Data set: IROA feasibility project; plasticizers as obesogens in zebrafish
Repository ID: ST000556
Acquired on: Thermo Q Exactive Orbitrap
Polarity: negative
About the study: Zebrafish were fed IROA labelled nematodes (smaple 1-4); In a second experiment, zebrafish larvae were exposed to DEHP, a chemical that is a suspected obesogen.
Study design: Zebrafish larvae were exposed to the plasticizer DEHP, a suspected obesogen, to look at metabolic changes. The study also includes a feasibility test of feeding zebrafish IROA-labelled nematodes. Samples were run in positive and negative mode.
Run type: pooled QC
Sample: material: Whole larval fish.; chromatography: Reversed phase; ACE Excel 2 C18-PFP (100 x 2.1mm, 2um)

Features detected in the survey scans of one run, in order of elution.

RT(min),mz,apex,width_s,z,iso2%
17.02,185.058,1.3e5,3,-,-
17.02,137.047,1.1e5,4,-,-
17.02,176.058,1.0e5,2,-,-
17.02,135.068,9.8e4,4,-,-
17.02,164.034,7.9e4,3,-,-
17.02,151.026,7.8e4,2,-,-
17.02,148.063,7.6e4,2,-,-
17.02,95.025,4.7e5,5,-,-
17.02,124.015,4.3e5,3,-,-
17.02,146.047,4.2e5,3,1,-
17.02,147.068,3.4e5,4,1,-
17.02,109.028,3.1e5,3,-,-
17.02,136.052,2.9e5,3,1,-
17.02,160.063,2.1e5,3,1,-
17.02,183.043,1.9e5,3,-,-
17.02,94.041,1.8e5,5,-,-
17.02,97.040,1.6e5,3,-,-
17.02,82.040,1.4e5,3,-,-
17.02,163.062,1.4e5,3,-,-
17.02,138.031,1.2e5,3,-,-
17.02,98.036,1.2e5,2,-,-
17.02,173.071,1.1e5,3,-,-
17.02,174.079,1.1e5,3,-,-
17.02,175.062,1.0e5,3,-,-
17.02,171.044,1.0e5,3,-,-
17.02,160.027,8.7e4,2,-,-
17.02,179.057,7.3e4,2,-,-
17.02,126.031,7.2e4,2,-,-
17.02,187.050,6.8e4,2,-,-
17.03,123.044,1.3e5,3,-,-
17.03,186.042,1.3e5,2,-,-
17.03,199.074,1.3e5,2,-,-
17.03,173.059,7.9e4,3,-,-
17.03,210.066,7.8e4,2,-,-
17.03,148.027,7.1e4,1,-,-
17.03,198.066,7.0e4,2,-,-
17.03,159.031,5.2e5,2,-,-
17.03,144.020,5.0e5,1,-,-
17.03,115.030,4.9e5,1,-,-
17.03,135.031,4.7e5,3,-,-
17.03,161.047,4.6e5,3,-,-
17.03,132.032,4.3e5,2,-,-
17.03,142.028,4.2e5,3,-,-
17.03,182.047,4.2e5,3,-,-
17.03,168.032,4.1e5,2,-,-
17.03,146.036,3.9e5,2,-,-
17.03,154.029,3.9e5,1,-,-
17.03,144.032,3.6e5,3,-,-
17.03,169.039,3.6e5,3,-,-
17.03,169.051,3.5e5,2,-,-
17.03,104.013,3.5e5,5,-,-
17.03,145.016,3.3e5,3,-,-
17.03,167.036,3.3e5,1,-,-
17.03,127.017,3.3e5,1,-,-
17.03,133.016,3.1e5,2,1,-
17.03,79.017,3.0e5,5,-,-
17.03,133.028,3.0e5,3,-,-
17.03,168.044,2.9e5,1,-,-
17.03,158.060,2.9e5,5,-,-
17.03,197.058,2.8e5,3,-,-
17.03,144.056,2.7e5,2,-,-
17.03,94.004,2.7e5,2,-,-
17.03,145.028,2.6e5,1,-,-
17.03,129.021,2.4e5,3,-,-
17.03,123.020,2.4e5,6,1,10
17.03,173.046,2.3e5,2,-,-
17.03,121.004,2.3e5,1,-,-
17.03,166.016,2.2e5,1,-,-
17.03,160.039,2.2e5,3,-,-
17.03,156.045,2.1e5,5,-,-
17.03,113.014,2.0e5,1,-,-
17.03,171.067,2.0e5,3,-,-
17.03,146.023,2.0e5,3,-,-
17.03,135.044,2.0e5,3,-,-
17.03,180.032,1.9e5,1,-,-
17.03,188.058,1.9e5,2,-,-
17.03,148.051,1.9e5,3,-,-
17.03,196.063,1.9e5,3,-,-
17.03,165.020,1.9e5,1,-,-
17.03,181.052,1.8e5,1,-,-
17.03,154.041,1.6e5,1,-,-
17.03,80.025,1.6e5,3,-,-
17.03,171.032,1.6e5,1,-,-
17.03,211.074,1.5e5,3,-,-
17.03,194.047,1.4e5,1,-,-
17.03,140.013,1.3e5,1,-,-
17.03,125.035,1.2e5,6,-,-
17.03,146.055,1.2e5,3,1,-
17.03,185.047,1.2e5,1,-,-
17.03,198.042,1.2e5,1,-,-
17.03,136.015,1.2e5,2,-,-
17.03,170.036,1.2e5,1,-,-
17.03,126.010,1.1e5,1,-,-
17.03,209.058,1.1e5,2,-,-
17.03,160.052,1.1e5,1,-,-
17.03,156.057,1.1e5,1,-,-
17.03,159.043,1.1e5,1,-,-
17.03,183.067,1.0e5,1,-,-
17.03,135.020,1.0e5,2,-,-
17.03,208.063,1.0e5,1,-,-
